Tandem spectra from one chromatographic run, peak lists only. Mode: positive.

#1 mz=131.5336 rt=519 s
78.9990	2
79.0181	4
86.0966	2
88.0043	100
97.0096	53
106.0150	2
111.0202	2
115.9641	28
116.9722	6
122.0194	2

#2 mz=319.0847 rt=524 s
277.0375	83
295.0481	100
301.1817	3
319.0852	5

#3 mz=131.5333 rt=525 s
79.0181	4
88.0044	100
97.0096	50
100.0137	2
106.0149	2
111.0203	3
115.9642	29
116.9721	6
122.0195	2

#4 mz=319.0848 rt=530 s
81.0701	4
168.1387	3
277.0375	79
295.0479	100
319.0861	5

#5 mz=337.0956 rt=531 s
227.0225	65
229.0016	100
230.9805	3
245.0327	4
247.0121	34
248.9919	3
251.0592	3
277.0376	16
295.0479	32
319.0846	2

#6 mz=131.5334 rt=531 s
78.9989	3
79.0180	4
86.0966	2
88.0043	100
97.0096	51
106.0149	2
111.0203	4
115.9641	28
116.9721	6

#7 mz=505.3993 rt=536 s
426.3399	5
444.3506	100
505.4038	14

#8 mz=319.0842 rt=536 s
81.0698	2
95.0855	3
142.0055	3
189.9722	5
231.1496	3
273.1586	3
277.0375	86
291.1689	3
295.0479	100
319.0848	5

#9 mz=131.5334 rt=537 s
78.9990	2
79.0180	3
88.0043	100
97.0096	51
111.0202	3
115.9641	30
116.9721	5

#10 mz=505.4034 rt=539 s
426.3397	6
444.3507	100
505.4026	15

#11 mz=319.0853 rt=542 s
81.0700	3
95.0856	3
171.0143	3
277.0374	89
291.1699	3
295.0479	100
319.0838	5

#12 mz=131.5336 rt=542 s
78.9989	2
79.0181	3
88.0043	100
97.0096	50
100.0143	3
106.0148	2
111.0202	4
115.9641	31
116.9721	7

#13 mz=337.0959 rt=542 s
227.0225	69
229.0016	100
230.9807	2
245.0328	5
247.0120	32
248.9913	3
251.0589	3
277.0374	17
295.0479	30
319.0849	2

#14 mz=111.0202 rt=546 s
79.0181	8
88.0044	100
97.0096	52

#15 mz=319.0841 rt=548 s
81.0701	2
93.0700	2
95.0856	3
277.0374	77
295.0478	100
319.0857	4

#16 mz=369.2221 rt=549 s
80.0235	11
95.0489	17
95.0854	20
123.0418	23
125.0209	60
137.0575	55
137.9063	24
139.0365	24
151.0733	38
153.0521	21
154.0777	100
165.0888	35
167.0685	19
179.1040	34
181.0838	11
193.0837	25
193.1199	20
196.9347	32
207.0994	33
214.9453	47
221.1148	21
221.1510	10
235.1314	22
249.1458	18
263.1619	18
267.1201	17
267.1568	21
272.9667	19
274.9808	41
277.1773	10
281.1722	22
295.1513	17
300.1485	37
309.1666	18
309.2024	10
318.1572	16

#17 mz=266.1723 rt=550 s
79.0546	1
81.0701	2
82.0287	2
87.0442	7
95.0854	4
96.9952	2
109.1009	1
115.0755	1
225.0421	8
225.0614	21
226.0428	1
227.0402	50
229.0195	9
248.1696	1
266.1723	100

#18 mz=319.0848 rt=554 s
81.0704	4
95.0857	3
171.0148	3
277.0377	87
295.0482	100
319.0859	4

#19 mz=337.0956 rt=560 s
125.0208	2
227.0225	70
229.0017	100
230.9804	3
245.0327	5
247.0121	33
248.9915	3
251.0585	3
277.0375	16
279.1925	3
295.0479	30
319.0849	3
319.2244	3

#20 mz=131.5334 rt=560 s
78.9990	2
79.0181	3
88.0044	100
97.0096	48
106.0149	3
111.0203	4
115.9642	29
116.9721	6

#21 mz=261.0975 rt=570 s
81.0701	3
85.0650	2
91.0541	2
95.0494	2
95.0854	8
96.9952	4
109.0652	3
109.1016	3
119.0853	4
145.1013	3
146.0887	2
147.1167	2
151.0756	3
155.0943	2
216.1048	12
219.0507	100
237.0614	43

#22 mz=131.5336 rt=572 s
78.9991	3
79.0181	2
88.0044	100
97.0097	51
106.0149	2
111.0203	4
115.9642	31
116.9721	6

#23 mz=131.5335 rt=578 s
78.9990	3
79.0181	3
88.0044	100
97.0097	53
111.0204	3
115.9642	30
116.9721	6

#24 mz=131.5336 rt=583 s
78.9990	2
79.0181	2
88.0044	100
97.0097	52
100.0145	2
111.0204	4
115.9642	30
116.9722	6

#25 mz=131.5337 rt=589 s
78.9990	2
88.0044	100
97.0097	50
106.0149	2
111.0203	4
115.9642	31
116.9722	6

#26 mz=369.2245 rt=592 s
80.0235	17
93.0311	16
95.0855	15
109.0263	20
123.0421	34
125.0210	83
137.0576	58
137.9062	17
139.0365	44
151.0731	50
153.0523	33
154.0778	100
165.0891	48
167.0685	25
179.0685	21
179.1047	35
181.0838	17
193.0839	32
193.1199	33
195.0993	16
196.9342	28
207.0999	29
207.1363	19
214.9449	44
221.1155	26
221.1519	15
235.1309	26
249.1454	22
263.1616	16
267.1203	18
267.1560	16
272.9660	20
274.9811	23
281.1719	31
295.1516	16
309.1670	17

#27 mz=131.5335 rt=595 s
78.9991	3
88.0044	100
97.0096	47
106.0149	2
111.0203	4
115.9642	30
116.9722	6

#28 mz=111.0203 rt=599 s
79.0180	4
88.0044	100
97.0096	55
106.0149	2

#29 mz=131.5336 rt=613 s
78.9990	3
88.0044	100
97.0096	48
100.0146	2
111.0202	4
115.9642	28
116.9721	7

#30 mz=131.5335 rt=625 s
78.9989	3
88.0043	100
97.0096	51
106.0148	2
111.0202	4
115.9641	30
116.9721	6

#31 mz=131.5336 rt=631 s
78.9989	2
88.0043	100
97.0096	48
111.0203	4
115.9641	30
116.9720	6

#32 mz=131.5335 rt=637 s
78.9990	2
88.0043	100
97.0096	52
100.0143	2
111.0203	4
115.9641	31
116.9721	7

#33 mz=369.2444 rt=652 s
81.0699	2
95.0493	1
95.0855	3
107.0856	1
109.0260	2
109.1012	2
111.0050	1
123.0414	2
125.0210	7
135.1166	1
136.8983	1
137.0577	2
137.9056	3
139.0369	4
147.1168	1
153.0521	1
154.0778	19
165.0524	1
167.0681	1
179.0679	1
184.0736	1
193.0839	1
196.9346	5
197.0783	1
213.0737	1
214.9452	7
225.0739	1
227.0894	1
232.9557	3
239.0888	2
253.1045	1
272.9661	4
274.9809	6
295.1883	1
333.2803	1
369.2437	100

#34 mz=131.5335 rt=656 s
78.9990	3
88.0043	100
97.0096	46
106.0147	2
111.0203	4
115.9641	29
116.9721	6

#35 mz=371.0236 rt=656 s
91.0574	16
95.0490	3
95.0855	1
96.9952	1
97.1013	1
121.1010	1
138.8984	1
139.9063	3
154.0778	26
159.0475	1
167.0556	1
196.9349	4
198.9355	4
214.9452	6
216.9458	7
232.9571	1
234.9554	3
268.9784	3
272.9650	2
274.9633	2
274.9819	3
276.9816	5
285.0094	13
299.0616	2
303.0204	3
336.2981	2
355.0706	9
371.0226	100

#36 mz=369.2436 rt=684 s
81.0701	1
95.0491	1
95.0854	1
109.1011	1
137.9061	2
154.0778	12
196.9340	3
214.9450	5
232.9561	1
272.9659	2
274.9812	4
328.0818	3
333.2778	1
369.2435	100

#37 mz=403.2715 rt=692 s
83.0857	3
97.1012	4
153.0034	10
155.0190	3
171.0141	100
194.0304	3
385.2638	2
403.2737	23

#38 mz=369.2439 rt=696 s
81.0701	2
95.0490	1
95.0855	3
97.1010	1
107.0856	1
109.1012	1
123.1171	1
133.1010	1
136.8977	1
137.9061	6
154.0778	30
196.9345	8
214.9452	11
232.9556	4
272.9654	8
274.9812	11
287.2733	1
290.9758	1
292.9926	1
305.2834	1
308.1332	1
333.2783	2
369.2435	100

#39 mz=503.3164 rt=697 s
174.9728	7
461.2754	100
485.3114	75

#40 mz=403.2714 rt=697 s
83.0856	4
95.0852	2
97.1013	3
153.0034	11
155.0191	3
171.0141	100
194.0303	3
385.2598	3
403.2739	24

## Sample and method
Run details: blank or medium control
